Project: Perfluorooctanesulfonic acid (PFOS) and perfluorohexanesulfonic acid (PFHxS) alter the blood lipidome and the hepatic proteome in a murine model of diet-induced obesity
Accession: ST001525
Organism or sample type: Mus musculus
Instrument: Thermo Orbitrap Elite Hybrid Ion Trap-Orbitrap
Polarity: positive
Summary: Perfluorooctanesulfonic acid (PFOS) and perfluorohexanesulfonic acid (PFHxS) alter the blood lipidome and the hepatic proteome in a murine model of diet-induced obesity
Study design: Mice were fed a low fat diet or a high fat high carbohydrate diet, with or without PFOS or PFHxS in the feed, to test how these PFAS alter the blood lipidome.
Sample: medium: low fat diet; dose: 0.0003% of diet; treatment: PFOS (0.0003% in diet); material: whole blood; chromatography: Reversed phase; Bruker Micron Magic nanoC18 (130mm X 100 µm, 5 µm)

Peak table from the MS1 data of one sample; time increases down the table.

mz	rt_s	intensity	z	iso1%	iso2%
610.313	1328	1.1e4	-	-	-
414.270	1328	7.3e3	1	15	-
433.204	1328	3.9e3	-	-	-
357.073	1328	3.3e3	-	-	-
425.215	1328	3.1e3	-	-	-
407.204	1328	2.6e3	-	-	-
351.178	1328	2.6e3	-	-	-
516.301	1328	2.5e3	-	-	-
381.022	1328	2.5e3	-	-	-
606.359	1328	2.0e3	-	-	-
365.193	1328	1.7e3	-	-	-
427.230	1328	1.1e3	-	-	-
385.235	1328	1.1e3	-	-	-
397.220	1328	1.1e3	-	-	-
357.204	1328	1.0e3	-	-	-
413.709	1328	9.8e2	-	-	-
481.262	1333	6.3e3	1	25	-
441.298	1333	5.2e3	1	27	-
425.287	1333	4.9e3	1	25	-
437.236	1333	4.5e3	-	-	-
459.280	1333	2.5e3	-	-	-
386.015	1333	2.5e3	-	-	-
485.044	1333	2.2e3	-	-	-
384.207	1333	2.2e3	-	-	-
469.329	1333	2.1e3	-	-	-
415.254	1333	2.1e3	-	-	-
357.062	1333	1.7e3	-	-	-
417.210	1333	1.6e3	-	-	-
454.970	1333	1.5e3	-	-	-
387.023	1333	1.4e3	-	-	-
555.173	1333	1.3e3	-	-	-
353.157	1333	1.3e3	-	-	-
481.154	1333	1.2e3	-	-	-
582.103	1333	1.1e3	-	-	-
417.056	1333	1.1e3	-	-	-
521.118	1333	9.9e2	-	-	-
393.298	1335	2.4e4	1	22	-
542.120	1335	5.5e3	-	-	-
433.158	1335	4.4e3	2	35	-
662.359	1335	2.2e3	-	-	-
392.288	1335	2.1e3	-	-	-
350.987	1335	1.6e3	-	-	-
418.033	1335	1.4e3	-	-	-
667.314	1335	1.4e3	-	-	-
544.118	1335	1.1e3	-	-	-
645.333	1335	1.0e3	-	-	-
377.735	1335	9.8e2	-	-	-
447.346	1335	9.5e2	-	-	-
435.722	1339	2.1e3	-	-	-
430.914	1342	4.4e3	-	-	-
696.846	1342	3.0e3	-	-	-
566.888	1342	2.7e3	-	-	-
464.894	1342	1.0e3	-	-	-
376.899	1342	9.5e2	-	-	-
730.826	1342	9.4e2	-	-	-
413.238	1343	4.8e3	2	35	-
421.751	1343	2.7e3	2	50	-
549.251	1343	1.3e3	-	-	-
509.874	1343	1.2e3	-	-	-
430.265	1343	1.0e3	-	-	-
693.390	1343	9.9e2	-	-	-
424.229	1345	3.1e3	2	37	-
842.495	1345	2.0e3	-	-	-
432.212	1345	1.2e3	-	-	-
362.191	1345	1.0e3	-	-	-
515.891	1347	2.5e3	-	-	-
516.747	1347	1.1e3	-	-	-
432.743	1349	2.1e3	-	-	-
383.192	1349	1.2e3	-	-	-
381.022	1353	2.7e3	-	-	-
495.196	1353	2.6e3	-	-	-
622.364	1353	2.5e3	1	29	-
473.214	1353	1.9e3	-	-	-
627.320	1353	1.7e3	-	-	-
504.301	1353	1.4e3	-	-	-
530.215	1353	1.3e3	2	72	-
509.257	1353	1.2e3	-	-	-
466.140	1353	1.0e3	-	-	-
565.283	1356	2.7e4	1	24	-
357.167	1356	8.3e3	2	24	-
435.220	1356	5.5e3	-	-	-
355.220	1356	4.7e3	-	-	-
371.315	1356	4.0e3	1	26	-
391.194	1356	3.3e3	-	-	-
503.246	1356	1.0e3	-	-	-
375.199	1356	1.0e3	-	-	-
543.301	1358	1.9e4	1	26	-
521.257	1358	1.9e4	1	22	-
499.275	1358	1.4e4	1	22	-
357.698	1358	8.5e3	2	36	-
477.231	1358	6.4e3	1	18	-
560.328	1358	5.2e3	-	-	-
455.249	1358	5.1e3	-	-	-
516.301	1358	2.6e3	-	-	-
713.336	1358	2.5e3	-	-	-
475.325	1358	2.0e3	-	-	-
411.223	1358	1.0e3	-	-	-
648.380	1362	2.9e4	1	33	-
632.357	1362	5.7e3	-	-	-
453.343	1362	2.8e3	-	-	-
